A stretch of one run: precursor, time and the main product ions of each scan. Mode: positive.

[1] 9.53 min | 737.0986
m/z = 89.054,115.066,117.081,133.075,157.108,233.154,349.159,360.186,393.185,396.207,405.214,433.228,439.243,447.248,449.237,477.274,490.279,667.375,682.725,688.402,688.731,689.071,690.367,695.403,709.411,717.744,735.417,737.099
RelativeIntensity = 1.3,1.4,1.8,1.6,1.3,1.8,1.4,1.4,1.1,1.3,1.1,1.3,1.3,1.7,1.5,1.2,1.2,1.4,1.2,1.5,1.3,1.5,1.1,1.2,1.4,1.2,1.7,100.0

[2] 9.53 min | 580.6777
m/z = 117.085,157.107,255.133,289.140,337.184,360.184,389.220,395.222,395.717,405.207,409.230,430.262,447.259,505.297,525.286,535.286,563.332,569.329,580.677
RelativeIntensity = 2.0,1.6,1.8,1.7,1.7,1.7,4.3,1.6,1.9,2.2,1.7,1.7,2.0,2.4,1.8,1.5,1.5,2.7,100.0

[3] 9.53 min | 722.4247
m/z = 108.079,117.081,157.109,172.093,173.086,175.122,347.181,377.187,381.705,396.217,410.232,439.240,447.243,469.238,493.263,526.294,637.371,651.379,665.386,668.052,669.051,673.388,673.725,674.061,702.750,719.413,719.734,720.068,720.408,722.423
RelativeIntensity = 1.2,2.2,1.2,1.3,1.3,2.0,1.4,1.7,1.2,1.2,1.4,1.1,1.4,1.3,1.3,1.2,1.7,1.5,1.4,1.3,1.2,1.3,1.7,2.6,1.3,2.5,2.9,2.7,1.4,100.0

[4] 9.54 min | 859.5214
m/z = 186.108,205.126,206.125,215.127,233.155,314.183,389.216,447.260,505.296,535.296,563.328,585.237,593.346,621.369,622.368,651.387,679.406,680.417,709.411,767.449,768.435,800.467,800.787,801.454,805.116,814.805,815.142,815.477,815.811,816.136,853.527,855.978,856.280,859.522
RelativeIntensity = 2.4,1.5,0.9,1.2,1.4,0.9,0.9,1.6,1.8,1.6,1.3,0.8,1.0,1.0,1.0,1.0,1.1,1.2,1.0,1.2,0.9,1.2,1.5,1.4,0.8,3.7,2.8,1.7,1.3,1.2,1.2,0.8,0.9,100.0

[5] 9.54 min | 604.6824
m/z = 117.084,317.131,324.162,331.176,345.214,375.174,375.211,380.216,389.222,409.230,418.213,433.207,447.253,448.255,487.286,505.287,512.282,565.298,580.672,581.026,581.341,593.326,604.683
RelativeIntensity = 7.5,4.7,3.7,3.7,4.8,4.9,5.2,6.5,4.8,4.2,3.8,4.6,5.8,5.7,3.9,4.7,4.1,3.9,8.3,4.7,6.2,4.3,100.0

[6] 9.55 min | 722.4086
m/z = 99.071,115.067,117.077,133.073,157.104,305.129,317.163,337.173,349.149,353.186,388.204,389.216,403.213,405.206,432.225,446.246,449.222,483.265,498.261,505.274,512.281,637.354,651.371,673.374,674.050,681.377,686.374,719.380,719.720,720.041,722.407
RelativeIntensity = 1.2,1.2,0.9,1.4,1.4,1.0,1.1,1.1,1.6,1.0,1.2,1.0,1.6,1.3,0.9,1.2,1.0,1.1,1.0,1.1,1.3,1.2,1.0,1.4,1.1,1.5,1.0,1.3,1.2,1.6,100.0

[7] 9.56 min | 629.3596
m/z = 87.036,108.076,115.061,133.073,175.113,186.107,233.148,315.149,351.697,361.187,375.197,377.176,389.215,409.216,429.244,433.230,435.214,439.233,446.234,447.245,449.229,461.239,468.248,477.259,551.287,584.326,626.668,627.337,627.372,627.844,629.357
RelativeIntensity = 1.6,2.4,1.6,2.5,2.0,1.6,2.1,1.5,1.7,2.0,1.7,1.9,2.9,1.7,1.5,2.0,2.9,1.8,1.6,1.7,1.8,1.5,1.6,1.9,2.6,1.6,2.0,1.6,2.1,6.8,100.0

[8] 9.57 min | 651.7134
m/z = 115.063,117.079,133.073,175.114,177.094,186.104,233.152,305.128,306.130,313.167,329.161,331.175,338.164,351.192,363.162,367.184,389.210,396.201,425.223,425.714,447.249,454.243,454.743,483.255,490.271,503.273,505.284,506.282,512.271,537.273,621.359,629.356,629.692,630.030,648.363,648.680
RelativeIntensity = 45.6,100.0,35.8,43.2,48.4,45.6,44.5,36.2,34.3,34.9,37.7,47.5,36.9,38.8,37.5,59.4,82.9,44.0,45.3,46.2,82.9,50.8,37.3,65.5,33.8,37.1,56.4,35.1,41.7,50.5,51.2,68.1,61.2,52.1,38.6,44.7

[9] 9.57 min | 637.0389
m/z = 115.064,117.081,133.073,177.094,261.104,313.166,319.140,331.173,344.178,374.186,377.174,380.201,389.213,403.212,403.707,409.226,410.215,429.241,432.228,435.214,438.241,447.248,461.244,461.752,487.269,505.285,519.284,551.284,563.314,564.320,610.332,621.360,634.010,634.353,634.677,635.014
RelativeIntensity = 37.3,75.5,57.5,69.9,42.7,85.5,63.1,38.9,44.1,82.0,64.1,69.1,100.0,67.7,51.5,44.7,39.3,40.9,91.4,41.1,54.7,94.8,51.1,43.5,48.7,69.1,53.1,38.1,48.3,46.9,40.7,49.5,87.8,94.0,47.3,39.9

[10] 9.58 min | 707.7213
m/z = 115.061,117.077,118.082,133.071,197.092,233.146,349.143,352.171,359.182,389.208,396.197,403.695,405.201,410.216,435.205,439.222,446.231,447.216,449.214,475.249,490.251,581.293,651.363,695.363,704.702,705.036,705.372,707.722
RelativeIntensity = 1.0,1.1,1.1,1.6,1.2,1.1,1.1,1.2,1.3,1.2,1.0,1.0,1.0,1.0,1.1,1.6,1.0,1.2,1.1,1.3,1.5,1.0,1.0,1.1,1.5,1.7,1.0,100.0

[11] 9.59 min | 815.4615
m/z = 99.068,117.078,175.111,244.137,331.168,371.197,373.182,389.204,391.218,447.241,448.244,477.220,491.738,505.274,506.278,563.315,564.313,619.323,621.344,622.352,639.296,679.382,680.373,722.062,736.727,737.415,761.402,771.078,771.413,797.437,815.465
RelativeIntensity = 0.6,1.9,0.7,0.8,0.6,0.7,0.6,1.9,0.6,1.7,0.9,0.7,0.7,2.2,0.9,1.4,1.2,0.8,1.5,0.6,0.6,1.4,0.8,0.7,0.6,1.0,0.9,0.9,0.7,0.7,100.0

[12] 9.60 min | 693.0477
m/z = 103.026,117.077,133.073,175.109,177.090,333.150,347.163,361.175,367.165,387.190,389.207,391.185,407.180,419.214,425.208,461.233,468.242,505.265,521.268,549.284,629.328,644.356,644.689,667.349,690.026,690.374,690.690,690.892,691.026,691.384,693.048
RelativeIntensity = 1.6,2.1,2.2,1.9,2.4,1.9,1.9,1.5,1.3,1.3,1.8,1.9,1.4,1.4,1.9,1.9,1.5,2.0,1.7,1.4,1.5,2.0,3.1,1.4,2.5,2.8,1.9,2.7,3.0,1.6,100.0

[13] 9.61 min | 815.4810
m/z = 87.038,99.072,117.081,133.071,157.106,175.117,186.110,233.152,302.178,313.169,331.178,387.199,389.212,447.250,505.286,506.291,526.269,563.324,564.329,603.347,621.358,679.396,737.433,738.432,760.743,770.779,771.105,771.420,772.101,795.477,796.479,815.481
RelativeIntensity = 0.6,0.9,1.5,0.6,1.0,1.2,0.9,1.0,0.6,1.2,0.8,0.7,1.6,2.0,1.7,0.9,0.6,2.0,0.9,0.5,1.4,1.8,0.7,1.0,0.6,1.1,0.7,0.7,0.9,0.7,0.5,100.0

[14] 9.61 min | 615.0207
m/z = 87.037,108.075,115.066,117.079,191.107,313.164,331.176,371.203,375.197,388.708,389.213,391.191,446.246,447.246,449.228,518.265,547.295,561.302,563.323,615.020
RelativeIntensity = 1.4,1.4,1.4,2.9,1.5,2.0,2.9,1.5,1.6,1.3,3.3,2.2,3.0,3.8,1.5,1.5,1.3,1.5,1.6,100.0

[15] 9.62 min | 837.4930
m/z = 117.079,157.086,175.115,219.135,294.906,389.214,433.237,434.242,447.254,448.254,467.269,491.273,492.273,505.296,549.305,563.318,621.359,661.395,665.380,707.722,722.069,722.405,724.421,785.445,785.773,786.112,786.429,814.795,815.122,815.466,833.456,834.466,837.494
RelativeIntensity = 2.4,1.6,1.6,0.9,1.0,2.1,1.2,0.9,1.0,1.2,1.0,1.2,0.9,1.1,1.6,1.0,1.2,0.9,1.2,0.9,1.3,1.6,0.9,5.1,4.1,2.5,1.0,1.4,1.0,0.9,1.0,2.6,100.0

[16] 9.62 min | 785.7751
m/z = 89.052,108.074,117.080,133.072,166.071,175.116,233.152,360.177,382.183,396.200,404.195,454.239,469.232,505.266,520.271,535.295,542.270,549.293,607.327,667.366,708.067,727.377,731.261,731.398,731.738,736.754,737.081,737.417,738.731,739.062,739.403,741.396,783.096,783.424,785.776
RelativeIntensity = 2.6,1.9,2.6,1.7,2.7,3.5,2.2,2.9,1.9,1.8,1.7,2.0,2.4,1.9,1.9,2.2,1.8,1.9,2.0,1.9,1.8,2.1,1.8,1.9,2.4,2.9,3.0,3.4,2.5,2.0,2.7,1.9,2.2,2.5,100.0

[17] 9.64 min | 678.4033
m/z = 117.083,157.110,175.119,177.101,305.133,347.176,352.191,366.205,377.184,381.196,388.212,403.208,405.217,417.240,439.246,463.257,496.274,521.291,533.304,565.313,593.341,630.374,637.357,664.377,675.331,675.387,675.635,675.716,675.884,676.044,676.134,678.402
RelativeIntensity = 2.5,1.7,1.4,1.7,1.4,1.4,1.5,1.9,1.5,1.6,1.5,1.7,2.1,1.9,1.7,2.3,1.6,1.3,1.4,1.7,1.9,1.4,1.5,1.6,1.4,4.8,3.0,3.8,5.1,3.4,3.0,100.0

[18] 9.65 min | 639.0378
m/z = 89.051,103.033,115.066,117.085,186.110,261.118,313.174,345.180,366.189,371.208,374.699,389.221,395.704,409.734,424.224,447.255,505.300,563.333,606.105,614.701,615.027,615.361,619.362,622.372,634.358,636.868,637.128,637.381,639.038
RelativeIntensity = 3.3,3.8,5.6,4.2,3.4,3.7,5.6,3.6,3.4,5.7,3.6,7.0,3.8,3.9,4.3,6.7,3.4,3.4,3.4,8.6,12.3,5.8,3.4,3.4,3.3,4.1,4.0,3.6,100.0

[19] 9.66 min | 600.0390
m/z = 108.079,115.070,117.084,157.116,175.122,233.166,313.184,347.184,361.196,371.215,389.230,395.736,405.227,409.753,431.265,447.272,477.278,505.310,506.304,511.305,545.326,563.344,582.465,584.099,593.358,597.698,600.038
RelativeIntensity = 2.1,2.1,2.7,1.4,1.4,2.4,2.4,1.3,1.9,1.3,2.6,1.6,1.8,1.5,2.2,2.8,1.5,2.3,2.3,1.9,1.6,4.2,1.4,1.7,1.6,1.3,100.0

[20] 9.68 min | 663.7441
m/z = 115.068,175.125,233.165,331.186,333.174,366.210,375.213,377.196,405.228,424.253,429.260,435.239,439.250,446.782,447.270,449.251,477.279,490.289,504.808,505.306,563.347,615.385,644.077,651.387,661.056,663.742
RelativeIntensity = 1.6,1.7,1.3,1.3,1.6,1.6,1.7,1.4,1.9,1.7,1.3,1.7,1.4,1.4,2.0,1.3,1.7,1.4,1.3,1.6,1.8,1.3,1.3,1.8,1.5,100.0

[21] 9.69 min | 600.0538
m/z = 117.088,157.101,175.129,313.193,331.200,361.214,366.226,380.233,389.243,395.240,409.759,419.250,429.266,431.269,447.283,453.783,505.319,506.326,511.823,563.366,593.374,600.055
RelativeIntensity = 2.7,1.2,1.1,1.4,1.4,1.3,1.6,1.2,1.7,1.2,1.1,1.2,1.0,1.0,2.0,1.0,1.4,1.6,1.0,1.3,1.3,100.0

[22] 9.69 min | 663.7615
m/z = 89.058,108.083,115.072,117.089,157.118,175.128,177.109,313.189,319.165,350.207,361.213,377.205,389.242,419.255,424.263,431.264,435.246,446.777,447.283,453.273,461.272,479.279,487.310,491.302,607.391,615.729,660.896,663.760
RelativeIntensity = 1.4,1.5,1.7,2.4,1.1,2.2,1.6,1.3,1.4,1.1,1.6,1.3,1.9,1.2,1.5,1.1,1.1,1.2,1.3,1.4,1.4,1.6,1.3,1.2,1.4,1.1,1.2,100.0

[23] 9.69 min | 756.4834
m/z = 99.077,115.071,117.088,133.082,144.073,177.107,375.220,377.199,425.252,447.267,461.281,463.277,469.277,483.286,497.298,498.296,512.812,526.279,579.367,593.369,609.372,614.380,707.442,707.776,709.448,712.116,723.203,737.483,739.461,741.438,753.483,756.482
RelativeIntensity = 1.8,1.4,1.7,1.7,1.6,1.3,1.7,1.4,1.6,1.4,1.7,1.3,1.3,1.3,1.3,1.5,1.6,1.2,1.5,1.2,1.6,1.5,1.6,2.2,1.3,1.2,1.3,1.3,2.2,1.8,1.3,100.0

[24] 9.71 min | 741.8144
m/z = 117.091,133.083,144.074,151.081,194.119,352.216,360.206,363.193,403.247,409.256,419.250,425.252,432.765,446.776,461.279,482.309,483.295,493.282,504.323,534.330,535.334,570.366,606.365,663.759,692.774,693.116,693.446,693.797,695.443,698.434,711.430,739.456,739.797,741.815
RelativeIntensity = 1.4,1.5,1.1,1.6,1.5,1.1,1.1,1.4,1.1,1.1,1.2,1.7,1.2,1.2,1.3,1.1,1.5,1.0,1.4,1.0,1.1,1.1,1.0,1.1,1.1,1.2,2.8,1.0,2.7,1.1,1.2,1.6,1.0,100.0

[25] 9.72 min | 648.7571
m/z = 108.083,117.090,137.104,175.131,186.119,233.172,347.192,361.215,373.237,377.210,381.228,389.245,402.249,410.248,417.244,419.255,429.272,433.271,435.250,447.283,449.266,477.293,497.306,505.322,526.333,549.356,600.061,600.729,607.385,623.399,646.062,648.757
RelativeIntensity = 2.5,3.1,2.3,2.2,1.5,1.6,1.5,1.5,1.5,1.5,1.6,3.2,1.8,1.6,1.5,1.5,2.0,2.0,1.5,2.6,1.8,1.8,1.9,2.2,1.6,1.5,1.9,2.1,1.5,1.6,2.9,100.0

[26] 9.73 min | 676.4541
m/z = 99.081,117.091,175.134,305.151,313.192,331.202,363.190,367.214,389.244,425.253,438.284,438.774,447.284,454.273,483.293,505.329,512.309,512.817,563.368,621.410,622.418,672.767,673.098,673.432,673.767,674.100
RelativeIntensity = 18.5,27.6,14.1,16.2,16.0,22.3,18.6,22.0,31.2,14.4,15.2,13.1,46.1,14.4,18.0,29.2,16.1,14.0,22.2,37.3,13.2,35.0,68.8,100.0,62.3,29.5

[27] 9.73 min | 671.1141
m/z = 99.081,115.073,117.089,133.084,177.110,233.170,313.192,363.192,367.210,380.236,389.244,396.233,396.737,424.246,425.253,425.758,447.285,448.287,454.273,454.780,461.283,467.303,479.276,483.297,483.802,505.326,512.317,563.371,621.408,648.753,649.093,649.421,653.762,668.757,669.094,669.423
RelativeIntensity = 33.2,32.3,35.1,28.0,28.4,28.1,46.5,53.7,37.7,29.7,68.3,36.2,28.6,32.9,40.6,39.3,48.6,30.3,63.9,30.6,32.6,31.7,37.1,61.3,46.6,33.1,48.9,37.1,43.4,81.1,100.0,37.4,38.8,34.4,30.2,29.9

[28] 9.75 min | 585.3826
m/z = 117.088,132.987,219.151,351.220,371.236,375.229,389.245,409.260,431.266,438.283,445.263,447.285,460.293,489.299,496.316,505.329,506.322,583.865,585.382
RelativeIntensity = 2.2,1.8,1.6,2.0,2.2,1.6,3.6,2.3,1.5,1.7,1.8,3.6,1.6,1.5,1.5,3.8,1.5,5.4,100.0

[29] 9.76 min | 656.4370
m/z = 115.073,117.088,133.083,175.129,313.192,319.169,331.203,342.212,345.196,371.231,374.221,377.206,380.237,389.243,403.242,403.743,409.257,432.261,432.760,433.264,435.247,438.277,447.283,461.283,490.301,496.318,519.323,548.338,563.371,621.410,634.079,634.420,634.752,635.421,653.916,654.410
RelativeIntensity = 55.0,43.2,58.1,45.8,49.8,50.5,48.7,35.4,36.7,41.7,52.1,38.2,44.7,73.0,51.3,38.7,54.2,75.4,35.9,42.2,39.8,44.2,100.0,98.9,74.4,42.4,80.1,56.2,37.1,35.4,51.0,80.9,38.4,41.1,45.3,51.5

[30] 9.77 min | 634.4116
m/z = 108.083,117.089,175.128,186.119,233.167,347.185,361.210,388.235,389.240,403.259,405.237,409.755,419.248,447.277,463.275,475.292,503.308,504.299,505.322,519.313,563.360,593.374,631.390,631.642,631.896,632.146,632.408,632.646,634.409
RelativeIntensity = 2.0,4.2,2.5,1.5,1.1,1.2,1.1,1.2,3.9,1.1,1.5,1.4,1.2,2.6,2.3,1.3,1.2,1.3,1.2,1.1,1.3,1.4,1.7,6.2,4.4,2.4,2.0,1.3,100.0

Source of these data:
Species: Mus musculus
Instrument: maXis
This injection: method: C18 reverse phase, positive ESI LC-MS/MS; material: feces; treatment stage: Post-treatment; time: day after treatment: d8; treatment: drinking water only (control)
